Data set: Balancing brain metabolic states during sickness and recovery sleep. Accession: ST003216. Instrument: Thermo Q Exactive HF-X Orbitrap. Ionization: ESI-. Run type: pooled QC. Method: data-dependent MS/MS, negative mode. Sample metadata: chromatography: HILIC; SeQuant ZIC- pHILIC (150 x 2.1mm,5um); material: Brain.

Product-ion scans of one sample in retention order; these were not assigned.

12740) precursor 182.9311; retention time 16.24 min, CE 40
56.9955 (300), 59.9850 (63), 60.9929 (713), 123.0086 (62), 138.9414 (999), 153.0071 (51), 156.9519 (279), 182.9317 (59)

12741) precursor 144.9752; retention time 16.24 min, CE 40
56.9956 (999), 83.0502 (216), 101.0607 (570)

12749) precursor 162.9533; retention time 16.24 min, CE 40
60.9929 (999), 61.9882 (82), 62.9971 (86), 72.9697 (99), 74.9677 (510), 118.9572 (136)

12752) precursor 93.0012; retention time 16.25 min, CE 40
65.0395 (241), 73.0115 (462), 74.9907 (999), 76.9876 (615), 93.0013 (394)

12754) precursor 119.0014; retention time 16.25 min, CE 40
60.9929 (999), 62.9971 (88), 74.9678 (434), 78.9591 (77), 101.9241 (40)

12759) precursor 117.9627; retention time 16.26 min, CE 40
60.9930 (931), 61.9882 (532), 61.9963 (811), 72.9696 (453), 74.9678 (331), 78.9589 (79), 100.9257 (999)

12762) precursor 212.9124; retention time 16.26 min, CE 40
78.9590 (999), 212.9126 (219)

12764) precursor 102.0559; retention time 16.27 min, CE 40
61.9879 (43), 73.0295 (221), 84.0453 (48), 102.0559 (999)

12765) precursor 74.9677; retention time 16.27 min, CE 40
59.0135 (80), 59.9671 (999), 72.9928 (42), 73.0294 (396)

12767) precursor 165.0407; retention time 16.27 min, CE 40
74.9907 (84), 79.9574 (66), 91.0220 (45), 93.0013 (40), 121.0295 (175), 149.0094 (999), 165.0411 (213)

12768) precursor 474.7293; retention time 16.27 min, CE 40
72.0925 (53), 72.9696 (303), 83.8707 (66), 223.9230 (61), 232.7752 (77), 236.8611 (999), 304.2780 (90), 374.7728 (315), 388.4600 (74), 449.2505 (74)

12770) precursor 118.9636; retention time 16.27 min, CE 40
60.9929 (999), 62.9970 (86), 74.9678 (362), 78.9588 (65), 101.9238 (40)

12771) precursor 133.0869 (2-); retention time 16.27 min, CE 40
71.0136 (213), 73.0294 (531), 75.0448 (265), 107.0363 (999), 113.7323 (137), 115.0032 (332), 165.9177 (118), 166.5961 (111), 235.5566 (106)

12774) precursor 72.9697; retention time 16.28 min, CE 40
72.9697 (110), 73.0294 (999)

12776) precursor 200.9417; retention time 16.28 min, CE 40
56.9955 (89), 60.9929 (999), 62.9972 (48), 72.9697 (54), 138.9414 (228), 156.9133 (286), 156.9511 (51), 174.9243 (77), 182.9313 (47)

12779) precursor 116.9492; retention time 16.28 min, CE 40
60.9929 (999), 72.9697 (383), 99.9255 (115)

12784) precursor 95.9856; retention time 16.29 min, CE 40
77.9696 (999), 78.9590 (533)

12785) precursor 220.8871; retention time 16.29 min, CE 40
56.9956 (607), 59.9851 (236), 60.9927 (27), 72.9697 (305), 93.0347 (46), 137.0246 (58), 220.8872 (999)

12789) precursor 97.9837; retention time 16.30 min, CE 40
67.3293 (455), 70.0296 (999), 76.1909 (417), 77.9865 (471), 82.8546 (465)

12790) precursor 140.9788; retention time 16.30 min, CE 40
56.9954 (999), 97.0664 (314), 123.0442 (385)

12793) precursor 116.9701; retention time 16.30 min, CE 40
60.9929 (999), 72.9697 (353), 99.9258 (114)

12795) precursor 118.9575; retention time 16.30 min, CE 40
60.9930 (999), 62.9973 (99), 74.9678 (372), 78.9593 (61)

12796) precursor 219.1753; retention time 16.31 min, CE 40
56.9956 (999), 59.9851 (352), 60.9929 (44), 72.9697 (406), 148.0527 (59), 205.1236 (273)

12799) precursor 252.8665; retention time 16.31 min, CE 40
76.9797 (164), 78.9590 (999)

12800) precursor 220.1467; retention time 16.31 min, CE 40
56.9956 (999), 59.9851 (344), 60.9928 (42), 72.9697 (399), 148.0531 (57), 205.1236 (267), 220.1470 (960)

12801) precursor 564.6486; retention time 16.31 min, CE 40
62.9639 (47), 76.9798 (999), 444.7483 (54), 564.6497 (94)

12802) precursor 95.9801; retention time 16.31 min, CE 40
77.9696 (999), 78.9590 (818), 95.9801 (226)

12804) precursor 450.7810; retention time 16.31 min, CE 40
76.9796 (999), 108.0161 (358), 132.9468 (393), 304.2834 (384)

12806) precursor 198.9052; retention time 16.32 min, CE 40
60.9929 (999), 72.9697 (73), 154.9154 (464), 172.9260 (46)

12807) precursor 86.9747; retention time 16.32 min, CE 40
78.9590 (999)

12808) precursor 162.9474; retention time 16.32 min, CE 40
60.9929 (999), 61.9882 (79), 62.9972 (81), 72.9698 (73), 74.9678 (514), 118.9574 (144)

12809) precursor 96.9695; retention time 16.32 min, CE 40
78.9590 (999), 96.9696 (174)

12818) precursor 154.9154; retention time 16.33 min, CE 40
59.9852 (304), 60.9928 (92), 72.9697 (999), 115.9207 (54), 154.9147 (50)

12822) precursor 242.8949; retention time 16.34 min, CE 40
60.9930 (344), 74.9675 (198), 154.9155 (239), 159.9156 (143), 227.1438 (999)

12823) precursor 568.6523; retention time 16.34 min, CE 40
72.9697 (243), 76.9796 (55), 236.8612 (999), 374.7733 (116), 512.6857 (336)

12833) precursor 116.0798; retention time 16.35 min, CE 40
60.9930 (999), 72.9697 (353), 99.9258 (149)

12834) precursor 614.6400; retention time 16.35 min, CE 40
109.9704 (218), 225.1289 (248), 236.8607 (999), 238.8597 (367), 304.2574 (282), 304.2903 (476), 315.9301 (207), 514.6830 (277), 522.3917 (230)

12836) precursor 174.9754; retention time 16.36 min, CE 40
78.9591 (416), 156.9461 (999)

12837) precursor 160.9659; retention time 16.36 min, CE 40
60.9930 (999), 72.9697 (567), 116.9596 (174)

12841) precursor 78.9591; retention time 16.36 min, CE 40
78.9191 (8), 78.9590 (999)

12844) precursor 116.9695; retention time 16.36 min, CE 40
60.9930 (999), 72.9697 (347), 99.9256 (176)

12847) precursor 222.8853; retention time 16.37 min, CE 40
56.9956 (583), 59.9850 (216), 72.9695 (106), 74.9676 (123), 74.9906 (126), 75.0714 (29), 149.0091 (119), 222.8853 (999)

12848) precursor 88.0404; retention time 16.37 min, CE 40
78.9590 (512), 80.9632 (420), 80.9679 (62), 88.0404 (999)

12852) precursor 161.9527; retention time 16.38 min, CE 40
60.9930 (999), 61.9883 (448), 61.9963 (476), 62.9973 (42), 72.9697 (509), 74.9678 (313), 116.9594 (81), 117.9627 (45), 118.9573 (85)

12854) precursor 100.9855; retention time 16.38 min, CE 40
56.9956 (999), 57.0345 (328), 60.9928 (464)

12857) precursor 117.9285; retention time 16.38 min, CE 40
51.9931 (11), 60.9929 (51), 61.9883 (133), 61.9964 (111), 72.9696 (44), 74.0243 (17), 94.9314 (14), 98.9497 (11), 100.9258 (248), 117.9286 (999)

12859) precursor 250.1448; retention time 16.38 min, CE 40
76.9798 (214), 78.9590 (999), 178.0508 (71), 250.1450 (549)

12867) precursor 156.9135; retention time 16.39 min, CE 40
78.9590 (999)

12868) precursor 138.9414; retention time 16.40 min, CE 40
56.9956 (878), 59.9851 (276), 78.9592 (131), 109.0250 (999), 111.0089 (203)

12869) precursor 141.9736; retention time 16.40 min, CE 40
57.3166 (681), 95.9186 (999), 97.9313 (925), 106.4659 (685)

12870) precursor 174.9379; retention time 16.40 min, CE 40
78.9590 (421), 156.9461 (999)

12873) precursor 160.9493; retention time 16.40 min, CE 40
60.9930 (999), 72.9697 (535), 116.9595 (169)

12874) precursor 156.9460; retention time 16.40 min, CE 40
78.9590 (999), 156.9460 (907)

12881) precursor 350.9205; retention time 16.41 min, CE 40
76.9798 (999), 78.9590 (299), 156.9462 (576), 174.9566 (736), 306.8347 (495)

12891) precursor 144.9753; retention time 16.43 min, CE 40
56.9955 (303), 71.0496 (304), 83.0502 (570), 100.9259 (454), 101.0608 (999)

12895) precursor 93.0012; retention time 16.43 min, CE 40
65.0395 (214), 73.0114 (442), 74.9907 (999), 76.9876 (540), 93.0014 (354)

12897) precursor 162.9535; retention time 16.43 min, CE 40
60.9929 (999), 61.9882 (339), 62.9972 (81), 72.9697 (90), 74.9678 (471), 118.9574 (150)

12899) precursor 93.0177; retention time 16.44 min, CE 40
65.0396 (233), 73.0114 (403), 74.9907 (999), 76.9876 (482)

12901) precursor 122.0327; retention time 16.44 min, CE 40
66.0350 (211), 78.9590 (192), 94.0297 (739), 94.0377 (383), 122.0333 (999)

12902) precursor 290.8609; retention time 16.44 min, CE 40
76.9797 (999), 78.9590 (139), 290.8611 (364)

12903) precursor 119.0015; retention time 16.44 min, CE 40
60.9930 (999), 62.9972 (90), 73.0294 (49), 74.9678 (320), 78.9590 (149), 101.9238 (163)

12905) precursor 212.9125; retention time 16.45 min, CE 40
78.9590 (999), 212.9125 (225)

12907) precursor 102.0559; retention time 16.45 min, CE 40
73.0293 (299), 84.0453 (70), 102.0557 (999)

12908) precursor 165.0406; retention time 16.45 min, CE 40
74.9907 (73), 79.9572 (56), 91.0218 (49), 121.0295 (150), 149.0095 (999), 165.0410 (198)

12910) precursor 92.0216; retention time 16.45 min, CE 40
59.9671 (54), 60.9665 (61), 74.9907 (291), 75.9902 (999), 92.0207 (180)

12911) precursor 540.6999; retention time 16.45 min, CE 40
76.9797 (184), 78.9590 (999), 94.9902 (101)

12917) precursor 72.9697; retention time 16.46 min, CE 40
51.9995 (590), 71.0137 (880), 72.9698 (999)

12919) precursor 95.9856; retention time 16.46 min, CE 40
77.9696 (999), 78.9590 (674)

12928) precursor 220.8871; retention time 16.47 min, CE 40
56.9956 (671), 59.9851 (235), 72.9697 (297), 93.0344 (229), 137.0243 (223), 206.1267 (27), 220.8872 (999)

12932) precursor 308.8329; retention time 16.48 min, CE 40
76.9797 (999), 78.9590 (271), 308.8288 (193)

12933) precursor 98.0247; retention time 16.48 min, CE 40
70.0298 (38), 98.0247 (999)

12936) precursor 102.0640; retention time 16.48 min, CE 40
52.2685 (94), 53.4390 (87), 54.4372 (88), 70.3952 (84), 73.0294 (699), 102.0641 (999)

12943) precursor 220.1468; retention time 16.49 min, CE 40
55.0443 (19), 55.0469 (16), 56.9956 (283), 59.9851 (81), 72.9697 (116), 148.0529 (71), 205.1234 (289), 220.1472 (999)

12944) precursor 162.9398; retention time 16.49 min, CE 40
60.9929 (895), 61.9882 (999), 62.9972 (71), 72.9697 (68), 74.9678 (456), 89.0426 (83), 118.9576 (160), 135.0817 (50), 145.8910 (73), 147.0301 (64)

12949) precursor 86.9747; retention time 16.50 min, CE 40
78.9590 (999)

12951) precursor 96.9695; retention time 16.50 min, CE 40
78.9591 (999), 96.9696 (190)

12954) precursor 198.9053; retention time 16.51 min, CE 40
60.9929 (999), 72.9697 (75), 78.9589 (97), 80.9630 (75), 154.9153 (262), 172.9256 (85), 198.9049 (119)

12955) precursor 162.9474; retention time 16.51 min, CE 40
60.9930 (942), 61.9882 (999), 62.9971 (64), 72.9696 (74), 74.9678 (523), 89.0427 (103), 118.9575 (145), 119.0502 (50), 135.0446 (52), 145.8911 (65)

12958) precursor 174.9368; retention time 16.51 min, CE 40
78.9591 (414), 156.9461 (999)

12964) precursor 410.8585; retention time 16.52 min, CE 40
76.9798 (181), 78.9591 (361), 156.9460 (999), 174.9566 (979), 227.1732 (82), 274.9127 (41)

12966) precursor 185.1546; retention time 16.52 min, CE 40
141.0920 (56), 185.1547 (999)

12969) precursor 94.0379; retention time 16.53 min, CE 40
66.0348 (72), 76.9700 (485), 78.9590 (181), 94.0380 (999)

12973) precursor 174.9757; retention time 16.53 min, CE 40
78.9590 (422), 156.9461 (999)

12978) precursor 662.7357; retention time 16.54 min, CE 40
76.9799 (48), 78.9589 (578), 156.9460 (870), 174.9565 (999), 410.8472 (67)

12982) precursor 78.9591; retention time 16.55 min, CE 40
78.9189 (7), 78.9590 (999)

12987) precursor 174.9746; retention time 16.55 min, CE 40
78.9590 (420), 156.9460 (999)

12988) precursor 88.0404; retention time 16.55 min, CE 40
58.0081 (61), 78.9591 (536), 80.9633 (483), 81.0406 (66), 88.0404 (999)

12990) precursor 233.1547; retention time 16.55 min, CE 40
78.9593 (87), 161.0600 (20), 233.1547 (999)

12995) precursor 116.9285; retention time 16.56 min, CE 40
74.0248 (65), 100.9258 (999)

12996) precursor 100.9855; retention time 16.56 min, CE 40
56.9956 (999), 57.0344 (255), 60.9928 (588)

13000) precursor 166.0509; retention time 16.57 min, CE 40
68.9957 (316), 79.9573 (508), 80.9649 (27), 136.0526 (52), 150.0093 (91), 166.0538 (999)

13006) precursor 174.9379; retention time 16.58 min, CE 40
78.9590 (393), 156.9460 (999)

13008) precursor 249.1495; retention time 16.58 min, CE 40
76.9798 (172), 78.9590 (999), 178.0509 (203), 179.0588 (70), 205.1215 (40), 216.8507 (130), 218.1182 (56), 231.8762 (256), 231.9007 (63)

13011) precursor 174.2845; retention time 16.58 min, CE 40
78.9589 (414), 156.9459 (999)

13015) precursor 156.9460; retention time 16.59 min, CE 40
78.9590 (999), 156.9460 (850)

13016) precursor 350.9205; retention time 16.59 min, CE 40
78.9589 (217), 156.9459 (801), 174.9565 (999)

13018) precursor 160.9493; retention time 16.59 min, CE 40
60.9929 (999), 72.9696 (559), 116.9596 (147)

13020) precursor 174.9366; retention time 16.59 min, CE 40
78.9590 (406), 156.9460 (999)

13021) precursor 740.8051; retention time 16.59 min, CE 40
77.9812 (41), 78.9588 (157), 156.9459 (577), 174.9567 (999), 248.8403 (41), 350.9208 (252), 388.8783 (62), 425.3459 (44), 489.9714 (50), 599.0959 (48)

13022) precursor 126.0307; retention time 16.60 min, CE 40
55.0298 (331), 126.0306 (999)

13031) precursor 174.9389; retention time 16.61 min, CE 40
78.9590 (404), 156.9460 (999)

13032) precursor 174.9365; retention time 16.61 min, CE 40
78.9589 (421), 156.9459 (999)

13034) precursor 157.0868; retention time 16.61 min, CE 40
78.9590 (999)

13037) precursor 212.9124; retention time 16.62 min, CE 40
78.9590 (999), 212.9126 (237)

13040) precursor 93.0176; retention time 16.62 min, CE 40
65.0394 (281), 73.0114 (443), 74.9907 (999), 76.9875 (542)

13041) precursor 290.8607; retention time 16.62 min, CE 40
76.9798 (999), 78.9589 (160), 194.0024 (42), 199.8499 (52), 272.8802 (117), 290.8611 (433)

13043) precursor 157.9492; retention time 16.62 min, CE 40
78.9590 (999), 79.9631 (81), 80.9633 (82), 157.9496 (806)

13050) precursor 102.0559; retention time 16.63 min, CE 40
73.0294 (334), 84.0457 (68), 100.0471 (43), 102.0560 (999)

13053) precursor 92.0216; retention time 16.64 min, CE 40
59.9670 (59), 60.9666 (85), 74.9906 (314), 75.9901 (999), 75.9942 (179), 92.0216 (117)

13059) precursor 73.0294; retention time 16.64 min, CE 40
72.9930 (15), 73.0294 (999)

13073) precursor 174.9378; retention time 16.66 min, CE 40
78.9590 (424), 156.9460 (999)

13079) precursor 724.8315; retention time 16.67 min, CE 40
62.9647 (42), 78.9589 (107), 156.9461 (667), 174.9567 (999), 350.9218 (100), 359.3874 (43), 372.9012 (271), 448.3504 (41)

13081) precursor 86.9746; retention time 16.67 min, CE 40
78.9590 (999)

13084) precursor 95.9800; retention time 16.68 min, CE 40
77.9695 (999), 78.9590 (837), 95.9800 (343)

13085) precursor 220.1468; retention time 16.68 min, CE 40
55.0441 (24), 55.0470 (12), 56.9955 (16), 130.1671 (12), 148.0527 (69), 205.1235 (278), 220.1471 (999)

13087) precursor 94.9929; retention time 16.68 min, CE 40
76.9700 (999), 78.9590 (423), 94.9905 (285)

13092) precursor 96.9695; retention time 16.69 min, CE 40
78.9590 (999), 96.9696 (178)

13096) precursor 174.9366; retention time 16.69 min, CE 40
78.9590 (401), 156.9461 (999)
